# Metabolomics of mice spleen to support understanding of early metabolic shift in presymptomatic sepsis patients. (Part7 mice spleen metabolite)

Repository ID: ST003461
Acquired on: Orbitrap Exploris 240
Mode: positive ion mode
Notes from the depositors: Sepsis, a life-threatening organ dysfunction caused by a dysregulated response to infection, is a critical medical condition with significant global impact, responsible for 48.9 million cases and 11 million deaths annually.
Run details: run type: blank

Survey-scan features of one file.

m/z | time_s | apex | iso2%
158.974 | 301 | 1.9e4 | -
227.201 | 301 | 1.8e4 | -
194.113 | 302 | 3.5e4 | -
156.138 | 302 | 2.9e4 | -
254.139 | 303 | 5.5e4 | -
282.170 | 303 | 5.3e4 | -
199.128 | 303 | 7.3e4 | -
283.174 | 303 | 1.9e4 | -
125.071 | 304 | 2.6e4 | -
187.097 | 304 | 1.8e4 | -
129.054 | 305 | 2.7e4 | -
217.101 | 305 | 2.1e4 | -
104.107 | 305 | 2.1e4 | -
187.058 | 305 | 1.8e4 | -
246.103 | 306 | 5.2e4 | -
182.009 | 306 | 2.1e4 | -
182.081 | 306 | 1.8e4 | -
122.096 | 306 | 1.7e4 | -
160.990 | 306 | 3.6e4 | -
179.000 | 306 | 2.6e4 | -
106.086 | 306 | 2.5e4 | -
176.092 | 306 | 1.8e4 | -
149.074 | 307 | 2.3e4 | -
253.216 | 307 | 2.1e4 | -
163.112 | 307 | 1.9e4 | -
114.066 | 308 | 6.8e4 | -
243.123 | 308 | 1.9e4 | -
149.985 | 308 | 2.3e4 | -
210.076 | 309 | 4.0e4 | -
297.062 | 309 | 2.1e4 | -
225.125 | 309 | 1.9e4 | -
129.054 | 310 | 2.7e4 | -
217.106 | 310 | 2.4e4 | -
284.099 | 310 | 1.9e4 | -
236.128 | 311 | 2.9e5 | -
187.155 | 311 | 5.0e4 | -
122.974 | 311 | 3.5e4 | -
182.058 | 311 | 2.8e4 | -
205.107 | 311 | 1.9e4 | -
113.096 | 311 | 1.8e4 | -
114.066 | 312 | 7.5e4 | -
517.778 | 312 | 4.6e4 | -
131.950 | 312 | 3.0e4 | -
101.096 | 312 | 2.2e4 | -
230.890 | 312 | 1.8e4 | -
224.142 | 312 | 1.8e4 | -
408.788 | 312 | 1.7e4 | -
149.961 | 313 | 9.4e4 | -
149.972 | 313 | 3.9e4 | -
417.840 | 313 | 3.3e4 | -
294.920 | 313 | 2.9e4 | -
499.827 | 313 | 2.6e4 | -
100.932 | 313 | 2.6e4 | -
200.184 | 313 | 1.8e4 | -
168.123 | 314 | 7.2e4 | -
566.718 | 314 | 2.1e4 | -
77.965 | 314 | 2.1e4 | -
89.060 | 314 | 4.1e5 | -
186.149 | 314 | 2.5e4 | -
173.078 | 315 | 9.5e4 | -
133.086 | 315 | 8.9e4 | -
254.160 | 315 | 2.6e4 | -
376.820 | 315 | 1.9e4 | -
264.159 | 316 | 5.7e4 | -
165.031 | 316 | 2.7e5 | -
127.015 | 316 | 3.2e4 | -
124.087 | 316 | 2.9e4 | -
167.972 | 316 | 2.7e4 | -
495.741 | 316 | 2.5e4 | -
151.985 | 316 | 1.9e4 | -
137.036 | 316 | 1.8e4 | -
283.112 | 317 | 1.3e5 | -
240.144 | 317 | 1.2e5 | -
201.123 | 317 | 2.6e4 | -
129.055 | 317 | 2.5e4 | -
577.708 | 317 | 2.3e4 | -
110.071 | 317 | 2.2e4 | -
131.070 | 318 | 1.3e5 | -
224.122 | 318 | 1.2e5 | -
152.057 | 318 | 1.1e5 | -
149.081 | 318 | 9.2e4 | -
261.073 | 318 | 4.2e4 | -
145.967 | 318 | 2.8e4 | -
188.129 | 318 | 1.9e4 | -
115.037 | 319 | 5.3e4 | -
211.108 | 319 | 2.8e4 | -
258.901 | 319 | 1.9e4 | -
184.060 | 319 | 3.2e4 | -
175.096 | 319 | 3.1e4 | -
237.221 | 319 | 2.4e4 | -
76.076 | 319 | 2.2e4 | -
485.830 | 319 | 1.8e4 | -
180.102 | 319 | 1.8e4 | -
122.096 | 320 | 1.0e5 | -
297.242 | 320 | 1.8e4 | -
151.970 | 320 | 1.7e4 | -
378.813 | 321 | 2.9e4 | -
444.807 | 321 | 1.9e4 | -
132.102 | 322 | 6.0e4 | -
262.103 | 322 | 2.3e4 | -
146.974 | 322 | 2.1e4 | -
250.144 | 323 | 3.2e5 | -
276.108 | 323 | 1.6e5 | -
119.019 | 323 | 2.4e4 | -
168.920 | 323 | 2.2e4 | -
134.997 | 323 | 1.9e4 | -
177.102 | 323 | 1.8e4 | -
224.143 | 323 | 1.8e4 | -
132.138 | 324 | 5.1e4 | -
186.076 | 324 | 4.0e4 | -
71.049 | 324 | 3.0e4 | -
382.837 | 324 | 2.0e4 | -
532.710 | 325 | 1.9e4 | -
278.889 | 325 | 4.8e4 | -
170.129 | 325 | 2.2e4 | -
272.258 | 325 | 1.7e4 | -
268.104 | 326 | 4.0e5 | -
236.072 | 326 | 3.5e4 | -
138.128 | 326 | 3.4e4 | -
90.977 | 326 | 2.1e4 | -
183.113 | 326 | 2.0e4 | -
386.780 | 326 | 2.0e4 | -
98.079 | 326 | 1.9e4 | -
236.907 | 326 | 1.8e4 | -
460.780 | 327 | 3.5e4 | -
185.092 | 327 | 3.0e4 | -
133.959 | 327 | 2.6e4 | -
150.112 | 327 | 2.5e4 | -
133.962 | 327 | 2.2e4 | -
172.141 | 327 | 2.1e4 | -
134.959 | 327 | 1.9e4 | -
521.773 | 327 | 1.8e4 | -
104.107 | 327 | 1.8e4 | -
74.096 | 327 | 3.6e5 | -
326.218 | 327 | 2.6e4 | -
282.170 | 328 | 4.1e4 | -
296.899 | 328 | 2.4e4 | -
252.109 | 330 | 3.9e5 | -
239.149 | 330 | 2.6e5 | -
256.175 | 330 | 1.9e5 | -
441.973 | 330 | 6.6e4 | -
172.133 | 330 | 1.8e4 | -
823.344 | 331 | 2.4e5 | -
138.093 | 331 | 2.3e5 | -
423.167 | 331 | 1.6e5 | -
291.064 | 331 | 1.3e5 | -
113.087 | 331 | 1.2e5 | -
212.092 | 331 | 8.9e4 | -
391.996 | 331 | 8.0e4 | -
108.086 | 331 | 7.0e4 | -
569.096 | 331 | 6.7e4 | -
112.081 | 331 | 6.2e4 | -
278.057 | 331 | 5.3e4 | -
154.123 | 331 | 5.0e4 | -
405.004 | 331 | 5.0e4 | -
83.049 | 331 | 4.0e4 | -
267.098 | 331 | 3.8e4 | -
85.101 | 331 | 3.4e4 | -
133.966 | 331 | 3.0e4 | -
110.060 | 331 | 3.0e4 | -
347.265 | 332 | 3.7e5 | -
175.134 | 332 | 3.0e5 | -
595.288 | 332 | 1.9e5 | -
446.182 | 332 | 1.8e5 | -
109.092 | 332 | 1.6e5 | -
172.124 | 332 | 1.4e5 | -
258.089 | 332 | 1.2e5 | -
136.081 | 332 | 1.1e5 | -
195.112 | 332 | 1.0e5 | -
296.043 | 332 | 1.0e5 | -
273.054 | 332 | 9.9e4 | -
400.178 | 332 | 9.9e4 | -
129.128 | 332 | 9.8e4 | -
403.186 | 332 | 8.7e4 | -
315.064 | 332 | 8.1e4 | -
272.066 | 332 | 7.9e4 | -
130.138 | 332 | 7.7e4 | -
156.126 | 332 | 7.6e4 | -
340.220 | 332 | 6.5e4 | -
218.100 | 332 | 6.4e4 | -
519.916 | 332 | 6.1e4 | -
511.209 | 332 | 6.1e4 | -
406.012 | 332 | 5.6e4 | -
305.080 | 332 | 5.5e4 | -
277.201 | 332 | 5.3e4 | -
175.036 | 332 | 5.2e4 | -
391.013 | 332 | 4.7e4 | -
98.098 | 332 | 4.3e4 | -
257.211 | 332 | 3.4e4 | -
74.953 | 332 | 2.2e4 | -
264.032 | 332 | 3.7e4 | -
503.943 | 332 | 3.5e4 | -
326.269 | 332 | 2.7e4 | -
265.079 | 333 | 1.2e5 | -
169.134 | 333 | 3.2e4 | -
300.290 | 333 | 3.2e4 | -
127.050 | 334 | 6.0e4 | -
191.091 | 334 | 4.7e4 | -
282.170 | 334 | 2.6e4 | -
143.082 | 334 | 2.2e4 | -
